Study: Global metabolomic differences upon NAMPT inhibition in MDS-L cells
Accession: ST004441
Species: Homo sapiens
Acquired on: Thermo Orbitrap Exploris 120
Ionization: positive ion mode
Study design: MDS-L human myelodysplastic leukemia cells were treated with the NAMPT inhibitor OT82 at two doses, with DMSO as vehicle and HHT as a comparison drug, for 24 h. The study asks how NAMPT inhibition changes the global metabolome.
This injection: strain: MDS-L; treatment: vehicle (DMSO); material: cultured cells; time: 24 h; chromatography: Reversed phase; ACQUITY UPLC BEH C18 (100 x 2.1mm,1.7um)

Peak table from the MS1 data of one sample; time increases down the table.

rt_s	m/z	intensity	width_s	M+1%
38	820.820	3.8e5	1	-
38	643.365	3.7e5	1	56
38	612.882	3.4e5	2	-
38	915.314	3.2e5	1	-
38	684.844	3.1e5	1	-
38	881.321	3.1e5	1	116
38	759.854	2.8e5	2	-
38	949.309	2.6e5	1	-
38	691.867	2.0e5	2	-
38	147.162	1.7e5	3	-
38	956.794	1.7e5	1	-
38	657.873	1.6e5	2	-
38	861.834	1.6e5	1	-
38	895.829	1.5e5	1	-
38	753.333	1.3e5	1	74
38	600.284	1.2e5	2	-
38	467.102	8.3e4	1	-
38	794.348	8.2e4	2	118
38	741.835	7.3e4	1	-
38	265.141	5.1e4	1	-
38	848.329	5.0e4	1	-
38	745.347	4.8e5	1	124
38	752.832	3.3e5	2	29
38	441.189	3.0e5	3	25
38	185.042	2.7e5	3	-
38	680.870	2.4e5	2	-
38	888.806	2.4e5	1	-
38	258.899	1.8e5	1	-
38	218.186	1.6e5	2	-
38	122.058	1.6e5	3	-
38	193.131	1.5e5	3	-
39	166.934	2.3e5	6	-
39	238.967	1.9e5	2	-
39	164.008	1.6e5	4	-
39	296.025	4.4e5	1	-
39	207.972	2.2e5	2	-
39	582.273	1.8e5	2	-
39	185.990	1.6e5	4	-
39	160.181	1.4e5	3	-
39	72.081	3.0e5	5	-
39	274.043	3.0e5	1	-
39	89.107	1.5e5	5	-
39	348.814	3.4e5	1	-
39	582.667	3.3e5	1	-
39	522.711	3.0e5	1	-
39	318.803	1.6e5	2	-
39	320.800	1.3e5	2	-
39	306.823	1.2e5	2	-
40	458.697	4.9e5	1	-
40	514.659	4.4e5	1	-
40	516.656	4.4e5	1	-
40	554.646	3.6e5	1	-
40	640.625	3.5e5	1	-
40	574.614	3.5e5	1	-
40	676.554	3.4e5	1	-
40	526.705	3.2e5	1	-
40	572.617	3.1e5	1	-
40	584.664	3.0e5	1	-
40	285.996	2.6e5	2	-
40	642.622	2.5e5	1	-
40	734.513	2.4e5	1	-
40	562.634	2.2e5	1	-
40	612.605	1.9e5	1	-
40	114.893	1.3e5	1	-
40	478.702	1.3e5	2	-
40	656.600	1.0e5	1	-
40	212.839	4.7e5	2	-
40	112.896	4.6e5	2	-
40	222.029	2.0e5	1	-
40	266.011	2.0e5	1	-
40	202.856	1.8e5	1	-
40	562.588	4.8e5	1	-
40	624.541	4.8e5	1	-
40	142.901	4.8e5	2	-
40	682.500	4.8e5	1	-
40	378.729	4.7e5	1	-
40	726.481	4.7e5	1	-
40	620.547	4.5e5	1	-
40	680.503	4.3e5	1	-
40	588.612	4.2e5	2	-
40	786.437	4.2e5	1	-
40	798.417	4.2e5	1	-
40	800.414	4.1e5	1	-
40	598.661	4.1e5	6	-
40	416.733	4.0e5	3	-
40	778.448	4.0e5	1	-
40	646.570	3.9e5	1	-
40	214.836	3.8e5	2	-
40	502.632	3.8e5	1	-
40	748.511	3.7e5	1	-
40	796.420	3.6e5	1	-
40	648.568	3.6e5	2	-
40	358.774	3.5e5	3	-
40	528.656	3.3e5	2	-
40	746.514	3.3e5	1	-
40	602.576	3.2e5	1	-
40	706.526	3.2e5	1	-
40	684.497	3.1e5	1	-
40	402.756	3.1e5	3	-
40	694.546	3.1e5	2	-
40	720.490	3.0e5	1	-
40	750.507	3.0e5	2	-
40	574.682	2.9e5	7	-
40	658.617	2.9e5	7	-
40	650.565	2.8e5	1	-
40	626.538	2.7e5	1	-
40	866.426	2.7e5	1	-
40	842.446	2.6e5	1	-
40	670.520	2.6e5	1	-
40	612.561	2.6e5	1	-
40	592.606	2.6e5	1	-
40	578.629	2.6e5	2	-
40	568.579	2.5e5	1	-
40	714.579	2.5e5	3	-
40	636.588	2.5e5	2	-
40	600.658	2.4e5	8	-
40	320.771	2.4e5	1	-
40	864.430	2.4e5	1	-
40	738.461	2.3e5	1	-
40	534.647	2.3e5	1	-
40	452.662	2.3e5	1	-
40	846.439	2.3e5	1	-
40	98.920	2.2e5	2	-
40	686.557	2.2e5	1	-
40	752.505	2.2e5	1	-
40	708.523	2.1e5	1	-
40	476.689	2.0e5	3	-
40	560.591	1.8e5	1	-
40	450.712	1.8e5	2	-
40	764.485	1.8e5	1	-
40	404.686	1.8e5	1	-
40	496.721	1.7e5	5	-
40	860.416	1.6e5	1	-
40	786.484	1.6e5	1	-
40	762.488	1.5e5	1	-
40	922.388	1.5e5	1	-
40	300.816	1.4e5	5	-
40	652.562	1.2e5	1	-
40	694.594	1.1e5	6	-
40	576.679	4.9e5	6	-
40	240.860	4.4e5	6	-
40	628.599	4.4e5	2	-
40	656.620	3.5e5	3	-
40	378.777	3.2e5	3	-
40	844.443	3.1e5	1	-
40	578.676	2.7e5	7	-
40	704.529	2.6e5	1	-
40	716.576	2.6e5	2	-
40	191.040	2.5e5	3	-
40	169.058	2.2e5	1	-
40	586.615	2.0e5	2	-
40	169.986	1.9e5	3	-
40	840.450	1.9e5	1	-
40	320.818	1.9e5	4	-
40	262.859	1.9e5	7	-
40	766.482	1.5e5	1	-
40	520.670	1.4e5	1	-
41	333.965	2.7e5	2	-
41	634.638	1.8e5	6	-
41	654.623	1.7e5	7	-
41	636.635	1.4e5	2	-
41	143.988	1.1e5	1	-
41	102.055	1.9e5	66	-
41	594.650	1.1e5	3	-
41	635.142	3.4e5	1	-
41	156.102	1.7e5	1	-
41	323.012	1.4e5	2	-
42	212.053	4.3e5	1	-
42	438.780	4.0e5	6	-
42	148.043	3.8e5	1	-
42	242.100	3.5e5	1	-
42	158.154	3.0e5	2	-
42	168.065	2.7e5	1	-
42	154.086	2.7e5	1	-
42	580.721	2.7e5	3	-
42	275.110	2.6e5	1	-
42	129.053	2.4e5	1	-
42	349.183	2.2e5	2	-
42	596.664	2.2e5	8	-
42	224.128	2.0e5	1	-
42	534.695	1.6e5	5	-
42	326.014	1.4e5	3	-
42	440.777	1.3e5	5	-
42	662.659	1.3e5	3	-
42	142.026	1.0e5	3	-
42	364.829	4.6e5	3	-
42	436.783	4.0e5	5	-
42	520.765	4.0e5	3	-
42	124.938	4.0e5	4	-
42	203.008	3.9e5	2	-
42	80.021	3.5e5	2	-
42	496.739	3.0e5	5	-
42	464.803	2.9e5	3	-
42	538.706	2.9e5	6	-
42	306.871	2.7e5	3	-
42	520.718	2.7e5	5	-
42	522.762	2.6e5	3	-
42	424.785	2.6e5	5	-
42	578.724	2.4e5	4	-
42	182.902	2.2e5	4	-
42	582.765	2.1e5	3	-
42	494.742	1.9e5	7	-
42	476.736	1.8e5	5	-
42	614.635	1.8e5	5	-
42	360.819	1.7e5	5	-
42	231.084	1.6e5	1	-
42	144.952	1.6e5	3	-
42	498.718	1.5e5	6	-
42	906.445	1.3e5	3	-
42	196.878	1.1e5	4	-
42	500.715	1.1e5	2	-
42	82.537	9.6e4	5	-
42	88.076	8.3e4	66	-
42	516.724	4.1e5	7	-
42	300.863	4.1e5	3	-
42	244.896	3.9e5	2	-
42	540.703	3.9e5	6	-
42	336.840	3.4e5	3	-
42	268.894	3.2e5	5	-
42	416.780	3.1e5	5	-
42	524.807	3.0e5	2	-
42	498.783	2.9e5	3	-
42	542.747	2.9e5	3	-
42	378.824	2.9e5	4	-
42	200.907	2.8e5	7	-
42	140.011	2.6e5	4	-
42	462.759	2.6e5	5	-
42	484.788	2.6e5	2	-
42	660.662	2.5e5	4	-
42	195.003	2.5e5	3	-
42	500.780	2.4e5	3	-
42	474.739	2.2e5	4	-
42	360.884	2.2e5	2	-
42	484.741	2.2e5	4	-
42	100.989	2.1e5	3	-
42	644.766	2.0e5	1	-
42	478.781	2.0e5	3	-
42	600.706	2.0e5	3	-
42	418.777	2.0e5	5	-
42	560.783	1.9e5	2	-
42	640.724	1.9e5	2	-
42	480.843	1.8e5	2	-
42	380.821	1.7e5	5	-
42	718.620	1.7e5	4	-
42	622.784	1.7e5	2	-
42	126.055	1.6e5	66	-
42	542.700	1.6e5	6	-
42	440.825	1.6e5	3	-
42	558.739	1.5e5	3	-
42	264.911	1.5e5	2	-
42	664.703	1.5e5	2	-
42	642.721	1.4e5	2	-
42	604.748	1.4e5	1	-
42	426.830	1.4e5	1	-
42	366.827	1.3e5	4	-
42	202.904	1.3e5	5	-
42	536.739	1.2e5	2	-
42	532.698	1.2e5	5	-
42	720.618	1.2e5	4	-
42	556.677	1.2e5	3	-
42	556.742	1.2e5	3	-
42	546.789	1.1e5	2	-
42	518.799	8.8e4	1	-
42	260.870	7.9e4	3	-
42	398.840	3.2e5	2	-
42	420.822	2.1e5	3	-
42	662.706	2.0e5	3	-
42	116.995	1.6e5	3	-
42	338.837	1.5e5	3	-
42	144.066	1.4e5	4	-
42	724.706	1.2e5	2	-
42	114.091	1.2e5	2	-
42	720.665	1.1e5	2	-
42	672.594	7.7e4	5	-
42	538.736	6.5e4	2	-
43	74.096	3.8e5	37	-
43	174.128	1.0e5	65	-
43	187.126	8.5e4	33	-
43	594.698	8.1e4	2	-
43	500.762	5.8e4	2	-
43	616.680	4.6e4	2	-
43	338.785	4.5e4	2	-
43	638.680	1.6e5	6	-
43	716.623	1.1e5	5	-
43	199.180	9.2e4	65	-
43	590.656	7.4e4	3	-
43	536.692	7.1e4	4	-
43	636.683	1.1e5	5	-
43	102.092	7.6e4	9	-
43	582.718	7.2e4	2	-
43	696.591	5.5e4	4	-
43	510.715	4.9e4	2	-
43	394.751	4.4e4	3	-
43	171.149	2.6e5	67	-
43	658.665	1.7e5	5	-
43	498.736	1.6e5	6	-
43	632.641	8.5e4	5	-
43	522.713	7.8e4	3	-
43	692.596	7.7e4	4	-
43	674.591	7.2e4	3	-
44	147.169	6.2e4	2	-
44	808.514	5.3e4	4	-
44	174.957	5.1e4	2	-
44	452.662	5.1e4	3	-
44	654.654	4.8e4	2	-
44	848.484	4.7e4	3	-
44	670.597	4.5e4	2	-
44	706.526	1.0e5	4	-
44	520.670	7.7e4	4	-
44	452.710	6.2e4	5	-
44	448.715	5.5e4	4	-
44	752.505	5.5e4	4	-
44	96.045	4.5e4	6	-
44	904.447	6.4e4	4	-
44	712.582	6.2e4	4	-
44	285.996	5.4e4	4	-
44	762.488	5.1e4	3	-
44	784.488	4.9e4	3	-
44	130.086	4.6e4	9	-
44	386.761	4.5e4	3	-
44	546.627	4.1e4	2	-
44	564.585	1.4e5	4	-
44	668.523	1.3e5	3	-
44	592.606	1.0e5	4	-
44	562.588	9.7e4	5	-
44	784.440	9.0e4	4	-
44	620.547	7.8e4	4	-
44	860.417	7.0e4	3	-
44	798.417	6.8e4	3	-
44	626.538	6.2e4	4	-
44	732.550	6.0e4	4	-
44	778.449	5.8e4	3	-
44	558.640	5.7e4	3	-
44	812.508	5.6e4	3	-
44	786.485	5.6e4	4	-
44	652.562	4.5e4	3	-
44	696.543	4.4e4	3	-
44	908.441	4.1e4	3	-
44	800.414	4.1e4	3	-
44	728.479	4.1e4	2	-
44	360.788	3.7e4	2	-
45	666.526	1.9e5	4	-
45	624.541	1.2e5	4	-
45	544.617	1.2e5	4	-
45	780.445	1.0e5	3	-
45	650.565	9.9e4	4	-
45	708.523	9.5e4	5	-
45	602.576	8.3e4	3	-
45	612.561	7.3e4	4	-
45	846.440	7.1e4	4	-
45	560.591	6.5e4	1	-
45	556.643	6.3e4	4	-
45	810.511	6.3e4	5	-
45	670.520	6.1e4	3	-
45	276.789	5.9e4	4	-
45	650.612	5.3e4	4	-
45	720.490	5.2e4	2	-
45	840.449	5.0e4	4	-
45	177.025	4.9e4	5	-
45	406.683	4.3e4	3	-
45	924.384	4.2e4	2	-
45	80.050	4.0e4	4	-
45	548.611	4.1e5	4	-
45	604.573	2.1e5	4	-
45	566.582	1.3e5	4	-
45	622.544	1.2e5	4	-
45	202.856	8.2e4	5	-
45	680.503	7.8e4	4	-
45	682.500	7.0e4	3	-
45	726.481	5.9e4	4	-
45	438.685	4.6e4	2	-
45	766.482	4.6e4	3	-
45	740.459	4.3e4	2	-
45	922.387	4.2e4	2	-
45	782.491	4.2e4	3	-
45	748.510	1.4e5	3	-
45	844.443	1.1e5	4	-
45	722.487	8.6e4	3	-
45	320.771	8.0e4	5	-
45	704.529	8.0e4	4	-
45	500.682	6.1e4	3	-
45	568.579	5.9e4	4	-
45	764.485	5.1e4	4	-
45	796.420	4.3e4	2	-
46	842.446	9.8e4	4	-
46	334.748	8.4e4	5	-
46	724.484	8.4e4	4	-
46	502.632	8.1e4	4	-
46	866.426	7.0e4	3	-
46	786.437	6.7e4	3	-
46	684.497	6.0e4	3	-
46	496.644	5.9e4	3	-
46	864.429	5.6e4	3	-
46	868.422	4.8e4	3	-
46	552.653	4.6e4	3	-
46	750.555	4.4e4	4	-
46	788.482	4.0e4	1	-
46	902.450	3.9e4	2	-
46	662.531	1.2e5	4	-
46	378.729	1.1e5	5	-
